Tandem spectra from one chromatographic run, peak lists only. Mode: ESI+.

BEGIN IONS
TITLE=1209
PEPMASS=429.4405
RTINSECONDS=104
73.0493 999
89.0575 999
200.1986 999
228.2307 999
256.2510 999
326.2890 999
END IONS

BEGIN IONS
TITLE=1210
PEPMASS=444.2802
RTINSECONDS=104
45.0324 500
89.0628 999
END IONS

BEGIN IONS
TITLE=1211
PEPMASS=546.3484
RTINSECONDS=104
184.0704 999
END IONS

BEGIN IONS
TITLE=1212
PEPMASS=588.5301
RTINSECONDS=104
588.2241 333
588.4933 333
588.5206 999
END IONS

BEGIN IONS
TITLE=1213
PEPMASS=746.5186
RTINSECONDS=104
86.0935 67
184.0780 999
547.3204 67
547.3434 67
603.5363 67
605.5333 134
END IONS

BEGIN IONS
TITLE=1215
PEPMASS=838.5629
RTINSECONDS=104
262.0443 400
779.4779 400
779.5250 200
779.5603 200
780.5453 200
788.6025 200
788.6380 400
838.5705 999
END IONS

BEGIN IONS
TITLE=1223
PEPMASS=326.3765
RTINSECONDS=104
59.0452 999
73.0301 999
186.2119 999
242.2032 999
END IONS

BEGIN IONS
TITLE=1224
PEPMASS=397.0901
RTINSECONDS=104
265.0761 999
END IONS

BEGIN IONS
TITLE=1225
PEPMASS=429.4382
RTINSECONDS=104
98.9844 333
200.1986 999
228.2307 999
256.2600 666
256.2690 666
256.2825 333
283.1154 333
283.2455 333
326.2814 333
END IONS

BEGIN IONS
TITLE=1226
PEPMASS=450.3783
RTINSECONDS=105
300.2905 250
450.3757 999
END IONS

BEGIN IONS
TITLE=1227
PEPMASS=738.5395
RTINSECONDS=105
679.4471 999
679.4691 500
720.4455 500
738.5453 999
END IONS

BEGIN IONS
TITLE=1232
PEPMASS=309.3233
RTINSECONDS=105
59.0474 999
111.0736 999
191.0737 999
END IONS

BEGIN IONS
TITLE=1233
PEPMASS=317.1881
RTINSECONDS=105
69.0673 500
71.0859 500
86.0962 500
114.0628 500
116.0131 500
116.0207 500
116.0494 999
134.0556 500
152.0695 999
156.1691 500
189.0164 500
214.1611 999
214.1734 500
256.0826 500
257.0932 999
317.1852 500
END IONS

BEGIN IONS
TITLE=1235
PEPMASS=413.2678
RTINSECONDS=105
95.0784 999
105.0702 999
133.0893 999
144.0982 999
170.0751 999
206.0022 999
293.2295 999
310.2412 999
310.2709 999
330.3453 999
395.1141 999
END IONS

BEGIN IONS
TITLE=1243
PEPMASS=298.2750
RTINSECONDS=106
61.0103 44
136.0626 999
END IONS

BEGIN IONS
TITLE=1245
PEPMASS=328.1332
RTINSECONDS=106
45.0334 999
81.0710 500
89.0629 999
91.0525 999
98.9789 500
100.0513 999
105.0702 999
110.0349 500
114.0553 999
115.0540 500
129.0705 999
132.0699 500
133.0877 500
134.0833 500
135.0222 500
153.0589 500
196.0629 500
196.0767 500
224.1268 500
236.0539 500
282.1281 500
310.3056 999
310.3279 500
END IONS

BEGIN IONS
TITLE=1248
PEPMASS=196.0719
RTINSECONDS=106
43.0122 500
45.0324 999
58.0667 500
69.0335 500
84.0407 500
95.0470 999
122.0579 500
123.0472 500
135.0728 500
178.0785 500
END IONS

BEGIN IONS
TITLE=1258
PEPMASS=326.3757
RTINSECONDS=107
57.0666 80
59.0495 160
83.0453 80
95.0894 80
133.0796 80
186.2217 80
204.0767 80
204.0908 80
205.0917 80
221.0743 80
222.1244 80
237.0634 80
249.1169 80
252.0933 80
326.3782 999
END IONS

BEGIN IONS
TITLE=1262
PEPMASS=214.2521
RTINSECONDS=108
43.0518 333
46.0662 999
57.0773 666
77.0358 333
112.0860 333
127.0875 666
134.0573 333
135.0614 333
178.0579 333
196.0669 333
214.2497 999
END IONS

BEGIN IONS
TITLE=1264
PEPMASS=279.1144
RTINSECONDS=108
57.0698 65
121.0261 32
149.0231 999
201.0528 129
201.0647 32
END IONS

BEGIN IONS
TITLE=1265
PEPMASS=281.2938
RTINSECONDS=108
57.0656 333
88.0236 999
107.0572 333
116.0465 333
122.0703 333
123.0706 333
124.0532 333
136.0611 333
148.0862 333
151.0300 666
179.0907 333
265.0170 666
END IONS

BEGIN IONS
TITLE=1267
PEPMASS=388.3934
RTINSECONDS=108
45.0334 249
89.0576 999
111.0470 59
129.0578 88
133.0829 494
177.1141 88
296.3324 59
END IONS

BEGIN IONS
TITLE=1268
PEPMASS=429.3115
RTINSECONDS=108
89.0576 333
98.9859 333
200.2068 666
228.2268 666
256.2559 666
268.2799 333
268.2984 333
326.2970 666
326.3148 333
429.3061 999
END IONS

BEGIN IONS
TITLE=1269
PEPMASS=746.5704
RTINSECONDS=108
86.0989 46
184.0802 999
605.4995 46
605.5341 46
746.5761 600
END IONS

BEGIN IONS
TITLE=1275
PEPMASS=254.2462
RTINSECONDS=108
83.0812 999
END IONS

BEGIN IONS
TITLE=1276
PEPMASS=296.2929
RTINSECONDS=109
59.0517 666
87.0389 333
103.0234 333
107.0863 333
119.0324 333
136.0644 999
149.0231 999
164.0706 333
164.0868 666
206.0609 333
222.0868 333
END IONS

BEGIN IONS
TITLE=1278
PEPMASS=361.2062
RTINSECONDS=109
44.0468 333
60.0439 333
72.0798 333
86.0962 666
88.0197 666
91.0592 333
92.0556 333
116.0525 666
129.0131 333
161.0856 333
173.1291 999
173.1365 333
216.0945 333
228.2268 333
243.0813 333
244.0792 333
244.0923 333
343.0959 333
END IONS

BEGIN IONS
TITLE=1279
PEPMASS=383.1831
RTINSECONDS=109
59.0474 333
204.0988 333
353.1770 666
353.1955 666
383.1783 999
END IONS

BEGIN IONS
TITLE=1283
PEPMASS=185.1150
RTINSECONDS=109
55.0519 999
70.0600 999
80.0456 999
87.1031 999
98.9831 999
100.9881 999
121.0709 999
124.9971 999
END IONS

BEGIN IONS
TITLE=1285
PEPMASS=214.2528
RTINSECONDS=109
41.0400 333
43.0555 999
45.9299 333
46.0652 999
55.0571 333
57.0666 999
71.0811 333
85.1042 333
97.0258 333
134.0572 666
134.0670 666
END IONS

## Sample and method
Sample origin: Homo sapiens
Acquired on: ABI Sciex 6600 TripleTOF
Study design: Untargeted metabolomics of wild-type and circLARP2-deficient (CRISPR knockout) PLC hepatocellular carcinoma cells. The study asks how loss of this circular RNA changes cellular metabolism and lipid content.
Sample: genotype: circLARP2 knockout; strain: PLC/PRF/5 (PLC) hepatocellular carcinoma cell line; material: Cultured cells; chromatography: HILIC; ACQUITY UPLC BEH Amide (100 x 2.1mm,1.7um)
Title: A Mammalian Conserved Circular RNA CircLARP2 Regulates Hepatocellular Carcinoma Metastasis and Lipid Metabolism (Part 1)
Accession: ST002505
